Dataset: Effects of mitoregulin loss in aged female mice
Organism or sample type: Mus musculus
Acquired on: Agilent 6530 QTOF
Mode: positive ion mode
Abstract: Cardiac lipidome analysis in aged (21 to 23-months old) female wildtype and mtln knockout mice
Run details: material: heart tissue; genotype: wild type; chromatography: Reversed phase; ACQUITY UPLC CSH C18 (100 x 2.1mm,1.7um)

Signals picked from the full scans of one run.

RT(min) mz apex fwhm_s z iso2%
7.69 734.573 4.2e6 6 1 12
7.69 750.546 3.3e5 7 1 -
7.69 1468.131 4.4e4 5 1 37
7.72 770.606 3.1e4 7 1 -
7.74 1594.182 2.1e5 6 1 52
7.74 1494.151 9.9e4 5 1 41
7.75 776.561 9.3e4 6 1 14
7.77 102.128 4.7e5 8 1 -
7.77 116.144 1.1e5 8 1 -
7.77 782.570 8.5e4 6 1 -
7.78 760.589 1.0e7 6 1 13
7.78 760.805 5.8e5 4 1 -
7.78 1520.167 3.1e5 5 1 46
7.78 757.625 2.8e5 6 1 12
7.78 700.529 5.2e4 6 1 11
7.78 764.587 4.3e4 6 - -
7.79 752.557 4.1e4 11 - -
7.81 1570.179 2.0e5 4 1 51
7.81 1552.132 1.3e5 5 1 54
7.81 682.541 3.4e4 5 1 12
7.85 810.605 9.4e6 9 1 15
7.85 810.825 5.9e5 7 1 -
7.85 1620.196 2.4e5 6 1 55
7.85 814.601 4.8e4 6 - -
7.85 812.966 3.3e4 9 - -
7.86 1584.104 8.1e5 7 1 57
7.86 1602.150 4.0e5 7 1 54
7.87 792.558 8.0e6 9 1 15
7.87 792.774 4.7e5 8 1 13
7.90 1646.209 7.1e4 6 1 50
7.91 1628.164 7.2e4 6 1 49
7.92 836.621 2.3e6 8 1 16
7.92 1000.565 3.1e4 7 1 43
7.97 1578.153 7.5e4 6 1 48
7.97 1596.198 6.9e4 6 1 52
7.97 750.546 5.4e4 6 1 -
7.98 818.608 4.8e5 7 1 -
7.99 788.826 4.7e4 6 - -
8.00 786.604 6.8e6 8 1 14
8.00 786.818 4.2e5 4 - -
8.00 1572.200 1.3e5 4 1 47
8.01 1572.192 1.1e5 6 1 53
8.01 1573.196 1.1e5 6 1 18
8.01 808.585 1.0e5 6 1 -
8.06 848.619 7.7e5 6 1 14
8.06 1554.146 5.8e4 5 1 47
8.07 1560.098 3.1e4 7 1 -
8.10 768.557 4.0e6 6 1 14
8.10 1536.103 3.1e5 5 1 47
8.10 745.621 2.1e5 6 1 10
8.10 790.549 5.8e4 7 - -
8.11 718.573 1.5e5 6 1 -
8.11 1562.113 5.2e4 6 1 43
8.12 794.573 4.0e5 6 1 -
8.13 820.622 2.7e5 6 1 14
8.13 748.587 1.1e5 6 1 -
8.13 1023.636 1.1e5 6 1 51
8.13 796.604 8.8e4 7 - -
8.13 797.617 3.1e4 7 1 8
8.16 102.128 9.4e5 16 1 -
8.16 862.633 1.9e5 6 1 14
8.17 116.143 2.3e5 16 1 -
8.17 118.122 3.8e4 16 1 -
8.18 836.619 1.5e6 6 1 16
8.18 774.601 1.5e5 7 1 -
8.18 537.535 8.7e4 5 1 7
8.18 638.656 4.1e4 4 1 9
8.18 624.640 4.0e4 3 1 9
8.18 858.598 3.2e4 4 1 18
8.20 812.618 5.6e5 7 1 13
8.20 720.590 8.6e4 10 1 -
8.20 1199.981 4.8e4 4 1 34
8.22 771.634 5.7e4 9 - -
8.25 1342.930 4.8e6 6 1 47
8.25 680.483 4.6e6 8 1 12
8.25 663.456 3.3e6 8 1 12
8.25 680.683 2.7e5 4 - -
8.25 1325.902 1.9e5 6 1 42
8.25 1439.006 1.2e5 6 1 45
8.25 1347.908 6.7e4 4 - -
8.26 776.562 1.7e6 7 1 -
8.26 778.582 4.0e5 9 1 16
8.26 736.545 1.9e5 9 1 12
8.26 1552.111 6.6e4 6 1 50
8.27 764.577 3.8e6 10 1 16
8.27 750.561 3.8e6 10 1 16
8.29 1413.005 6.7e4 11 1 52
8.29 634.542 4.9e4 6 1 11
8.30 806.571 1.1e5 8 1 -
8.30 1348.889 5.1e4 10 1 -
8.31 746.607 1.7e5 8 1 12
8.31 824.618 1.0e5 7 1 14
8.35 708.511 3.6e4 14 1 12
8.36 685.437 7.3e4 7 1 11
8.44 794.573 3.7e5 6 1 -
8.44 800.615 6.9e4 7 1 16
8.45 658.542 9.4e4 6 1 17
8.45 770.582 4.6e4 6 - -
8.48 838.635 5.0e5 6 1 14
8.48 702.544 3.0e4 6 1 13
8.49 862.634 2.4e5 6 1 17
8.51 752.562 2.6e5 7 1 10
8.51 684.557 5.6e4 6 1 12
8.54 759.641 1.4e6 7 1 13
8.54 778.578 1.4e5 7 - -
8.54 782.607 4.9e4 7 - -
8.54 786.627 3.3e4 4 - -
8.55 729.427 1.9e5 6 1 34
8.55 781.620 8.2e4 8 - -
8.56 762.605 1.2e6 7 1 20
8.57 784.585 5.0e4 7 - -
8.64 741.556 7.2e4 6 1 42
8.65 788.620 4.0e6 8 1 14
8.65 1576.226 6.1e4 6 1 47
8.67 811.665 3.1e5 7 1 13
8.67 728.560 5.7e4 6 1 13
8.68 785.656 4.1e5 7 1 13
8.68 810.601 1.6e5 13 - -
8.70 796.588 5.1e4 6 1 16
8.77 814.634 1.9e5 9 1 13
8.83 566.551 3.2e4 6 1 9
8.83 588.533 3.2e4 6 1 9
8.90 615.499 8.0e4 5 1 9
8.90 610.542 5.9e4 6 1 9
8.90 746.572 5.7e4 7 1 13
8.97 636.558 1.6e5 6 1 9
8.97 641.514 1.3e5 6 1 9
8.99 773.655 1.9e5 6 1 12
8.99 657.487 3.8e4 7 1 20
9.12 804.594 1.1e5 6 1 -
9.12 799.671 8.7e4 7 1 14
9.13 610.543 3.0e4 6 1 10
9.14 565.569 3.1e5 6 1 7
9.14 652.674 2.4e5 6 1 10
9.14 666.690 2.3e5 6 1 10
9.15 587.550 4.0e4 7 1 10
9.32 691.528 5.0e4 4 1 13
9.36 835.666 1.2e5 8 1 13
9.39 813.688 9.0e5 7 1 14
9.41 548.505 6.2e4 6 1 8
9.42 787.673 1.5e6 7 1 14
9.42 790.647 9.5e4 7 - -
9.42 791.640 3.9e4 7 - -
9.44 809.653 1.7e5 9 1 13
9.45 816.653 8.8e4 6 1 13
9.54 1212.722 4.8e4 6 1 63
9.54 1142.644 4.1e4 6 1 59
9.57 617.512 4.3e4 6 1 9
9.58 612.557 3.7e4 6 1 10
9.59 667.529 1.6e5 6 1 10
9.59 683.502 3.4e4 7 1 20
9.60 662.573 1.4e5 6 1 10
9.60 769.586 6.5e4 6 1 43
9.66 643.528 4.5e4 10 1 12
9.66 638.572 4.0e4 12 1 10
9.72 616.564 4.1e4 6 1 9
9.72 594.582 3.3e4 7 1 10
9.76 1059.648 2.2e5 6 1 25
9.78 570.444 9.6e4 5 1 8
9.83 620.599 3.6e4 6 1 12
9.85 801.687 2.7e5 7 1 13
9.85 823.668 4.7e4 6 1 13
9.85 642.581 4.1e4 7 - -
10.02 593.600 7.7e4 6 1 9
10.02 694.720 5.6e4 6 1 13
10.02 680.704 5.6e4 6 1 11
10.26 815.703 3.0e5 7 1 13
10.26 837.684 6.2e4 6 1 14
10.44 647.463 2.4e7 9 1 14
10.51 744.593 3.3e4 6 1 15
10.55 622.615 1.1e5 5 1 9
10.55 709.719 3.2e4 6 1 13
10.57 644.596 5.0e4 6 1 10
10.61 809.487 8.9e4 6 1 18
10.96 658.611 3.2e4 6 1 12
11.07 819.628 6.5e4 10 1 19
11.07 835.602 5.7e4 12 1 24
11.08 814.674 2.7e6 6 1 19
11.20 117.146 3.9e4 181 - -
11.24 103.131 1.6e5 180 - -
11.34 672.627 3.7e4 7 1 12
11.34 650.645 3.0e4 6 1 12
11.40 102.128 2.1e6 181 - -
11.43 116.144 5.1e5 181 - -
11.52 130.159 5.6e4 181 - -
11.64 1563.009 1.7e5 6 1 49
11.65 840.686 4.3e4 10 1 19
11.66 812.659 6.3e6 6 1 20
11.66 795.632 4.9e5 6 1 17
11.66 882.737 2.7e5 8 1 20
11.66 813.881 2.2e5 4 1 -
11.66 197.080 6.2e4 6 1 2
11.67 817.614 4.3e5 10 1 16
11.67 896.751 8.1e4 8 1 22
11.69 833.586 5.6e4 12 1 29
11.86 1040.770 4.5e4 5 1 28
11.92 1515.011 5.1e5 6 1 47
11.92 1497.981 7.4e4 6 1 44
11.92 1519.967 5.8e4 6 1 43
11.95 828.688 3.4e4 6 1 18
